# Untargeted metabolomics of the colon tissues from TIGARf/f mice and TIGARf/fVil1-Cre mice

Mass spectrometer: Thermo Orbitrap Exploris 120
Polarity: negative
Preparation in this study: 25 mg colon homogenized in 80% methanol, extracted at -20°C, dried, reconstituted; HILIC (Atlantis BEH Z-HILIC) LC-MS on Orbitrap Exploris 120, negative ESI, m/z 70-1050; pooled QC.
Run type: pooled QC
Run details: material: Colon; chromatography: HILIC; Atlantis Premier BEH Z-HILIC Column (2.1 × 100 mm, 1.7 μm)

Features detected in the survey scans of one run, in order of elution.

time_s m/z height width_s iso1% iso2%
40 129.0557 3.1e6 7 - -
40 146.9660 1.8e6 3 - -
40 171.1027 1.3e6 3 - -
41 274.0391 4.0e5 4 - -
41 149.0608 3.4e6 1 - -
41 137.0244 3.7e6 3 8 -
41 162.9029 1.0e6 2 - -
41 93.0346 6.8e5 4 - -
41 173.9866 6.0e5 3 - -
41 164.9000 5.3e5 2 - -
42 171.1026 1.2e6 1 - -
42 473.2889 6.2e5 11 28 -
43 476.2627 4.0e5 10 - -
43 146.9660 1.9e6 3 - -
43 115.0765 1.3e6 11 9 -
43 168.9894 2.6e6 7 - -
43 171.1026 1.4e6 2 16 -
43 138.0560 6.0e5 2 - -
43 101.0608 8.3e5 2 - -
43 83.0251 3.9e5 19 - -
45 182.0459 3.5e6 7 11 -
45 101.0608 1.2e6 2 - -
45 137.0244 1.1e6 2 - -
46 146.9660 1.9e6 5 - -
46 259.0459 1.1e6 21 - -
46 189.0339 4.6e5 3 - -
46 188.0022 9.7e5 1 - -
46 114.9363 5.5e5 2 - -
46 245.0125 1.4e6 3 11 6
46 634.3840 6.8e5 4 32 -
46 217.0354 4.4e5 21 - -
47 606.3526 2.6e6 5 30 7
47 245.0292 1.2e6 5 - -
47 112.0171 6.3e5 6 - -
47 126.9051 4.6e5 20 - -
47 632.3684 4.1e5 4 - -
47 116.9286 6.1e5 27 - -
48 216.9812 5.2e5 2 - -
48 141.0169 1.0e6 2 - -
48 79.9573 6.4e5 3 - -
49 217.0176 2.2e6 3 8 6
49 189.0339 1.1e6 3 9 6
49 105.0710 8.4e5 8 12 -
49 129.0557 1.5e6 1 - -
49 150.0642 1.8e6 10 6 4
50 261.0074 4.4e5 4 - -
50 146.9084 1.4e6 5 - -
50 168.9894 2.7e6 7 - -
50 232.8592 1.3e6 2 - -
50 157.9009 6.2e5 2 - -
51 178.8804 1.4e6 3 - -
51 189.0339 8.9e5 6 - -
51 180.8786 6.5e5 3 - -
51 148.9066 7.3e5 4 - -
52 203.9972 8.9e5 5 7 7
53 112.0234 1.1e6 2 - -
53 129.0557 1.0e6 3 - -
54 233.0125 2.6e6 2 - -
54 173.1183 4.0e5 20 12 -
55 492.2577 4.4e5 17 - -
55 227.0674 4.4e5 12 - -
55 233.0125 2.8e6 2 9 5
56 146.9660 2.3e6 12 - -
56 257.0780 9.8e5 13 14 -
56 183.0663 3.9e6 1 10 -
56 199.9967 8.4e5 9 21 -
57 212.0201 5.0e5 4 10 -
57 101.0608 6.4e5 6 - -
57 231.0639 7.4e5 9 - -
57 153.9816 6.5e5 1 - -
57 489.2832 6.3e5 23 - -
57 145.0870 5.4e5 9 - -
57 83.0251 4.0e5 6 - -
58 153.9816 1.0e6 5 - -
59 80.9652 5.6e5 7 - -
60 139.0765 2.9e6 4 10 -
60 268.0439 1.9e6 7 - -
60 181.0506 4.0e5 4 13 -
60 349.0018 1.1e6 5 21 -
60 296.9799 5.7e5 3 17 -
61 168.9894 2.7e6 17 - -
62 203.0020 6.1e5 3 9 -
62 101.0608 2.2e6 13 7 -
63 119.9761 6.4e5 6 - -
63 246.9918 1.5e6 2 9 4
64 131.0713 9.9e5 3 - -
65 139.0765 2.4e6 4 - -
65 87.0088 4.0e5 4 - -
65 115.0401 1.8e6 10 6 -
65 165.0557 4.6e5 5 13 -
66 131.0714 4.1e6 3 6 -
66 145.0870 8.8e5 6 - -
66 71.0138 4.4e5 1 - -
66 157.0870 6.8e5 20 10 -
66 101.0244 6.6e5 1 - -
66 227.9972 4.2e5 5 12 -
67 89.0244 4.6e5 2 - -
67 129.0194 2.0e6 4 5 -
67 101.0244 9.5e5 2 - -
67 204.1241 9.1e5 5 11 -
67 194.0128 6.0e5 3 - -
67 73.0295 5.1e5 31 - -
68 141.0170 1.7e6 28 - -
68 71.0139 7.6e5 5 6 -
68 266.0895 8.6e5 7 - -
68 83.0138 4.7e5 7 7 -
69 141.0171 1.6e6 2 6 -
69 612.4117 7.5e5 6 37 10
69 194.0128 1.0e6 2 - -
69 131.0714 3.6e6 2 - -
69 247.0631 1.9e6 4 9 2
69 246.0667 5.5e5 4 9 33
69 143.0714 5.0e5 12 - -
69 89.0244 4.9e5 8 - -
69 73.0295 4.7e5 8 - -
70 85.0043 7.7e5 3 - -
70 128.0176 5.0e5 5 - -
70 202.1085 6.3e5 13 13 -
70 83.0251 4.9e5 11 - -
71 146.9660 9.1e5 2 - -
71 84.9512 6.2e5 1 - -
72 82.9541 2.4e6 2 - -
72 84.9512 8.1e5 2 - -
73 116.9286 4.8e5 2 - -
73 133.9917 4.7e5 1 - -
73 218.9969 1.2e6 4 - -
73 147.0299 7.7e5 1 - -
73 153.0306 5.2e5 1 - -
73 146.9660 1.2e6 2 - -
74 119.9761 1.4e6 3 - -
74 347.0467 7.6e5 4 - -
74 133.9918 6.2e5 6 - -
74 126.9050 4.5e5 2 - -
74 83.0251 4.3e5 2 - -
75 325.0654 2.1e6 4 13 -
75 110.0248 3.9e6 3 - -
75 82.9541 1.5e6 2 - -
75 328.0399 1.4e6 4 10 -
75 591.1169 5.7e5 4 27 -
75 243.0535 5.5e5 2 - -
75 119.9761 1.7e6 1 - -
76 509.1136 2.3e6 4 21 5
76 152.0353 1.7e6 2 - -
76 146.9660 1.2e6 9 - -
76 676.3847 4.6e5 12 - -
76 153.0306 1.8e6 2 - -
76 201.0598 1.1e6 13 - -
76 140.0353 1.0e6 3 - -
76 775.1652 7.2e5 4 29 -
76 110.0248 4.3e6 2 7 6
76 99.0088 4.3e5 2 - -
76 111.0200 4.5e6 3 6 -
76 147.0299 4.4e6 6 - -
76 119.9761 1.8e6 1 - -
76 116.9286 9.4e5 4 - -
77 188.0717 1.6e6 5 12 -
77 82.0298 5.9e5 5 - -
77 857.4586 5.9e5 12 - -
77 136.0282 4.8e5 1 - -
77 110.0248 4.4e6 1 7 -
77 168.9894 2.4e6 8 - -
77 651.3498 1.9e6 7 36 12
77 194.0492 8.3e5 6 10 -
77 243.0704 6.4e5 12 - -
77 172.0979 4.6e5 3 - -
77 228.0514 4.0e5 8 - -
78 116.9286 1.1e6 1 - -
78 89.0244 4.0e5 7 - -
78 91.0553 4.3e5 4 - -
78 92.0254 1.6e6 1 - -
78 136.0283 9.7e5 1 - -
78 565.3008 5.7e5 6 - -
78 543.3187 5.1e5 4 41 -
78 215.8377 4.7e5 2 - -
78 129.0194 1.1e6 4 - -
78 370.9741 1.1e6 2 10 -
79 111.0200 4.5e6 4 - -
79 110.0248 4.3e6 3 - -
79 220.0088 1.4e6 5 - -
79 379.1135 4.3e5 4 - -
79 112.0516 7.7e5 2 - -
79 83.0251 6.8e5 9 - -
79 172.0979 5.7e5 5 - -
79 486.0601 4.8e5 6 - -
79 220.0648 4.0e5 2 - -
79 131.0714 1.9e6 3 - -
79 202.0788 1.7e6 12 16 -
79 203.0866 9.1e5 12 - -
79 136.0283 1.2e6 2 - -
80 119.9761 2.1e6 4 - -
80 87.0451 1.1e6 3 - -
80 147.0300 3.0e6 2 - -
80 112.0517 1.2e6 2 - -
80 112.0404 9.5e5 3 - -
81 92.0254 2.1e6 4 - -
81 121.0296 1.6e6 2 12 -
81 136.0283 1.1e6 2 - -
82 119.9761 2.0e6 3 - -
82 131.0714 2.2e6 4 - -
82 168.9132 7.8e5 1 - -
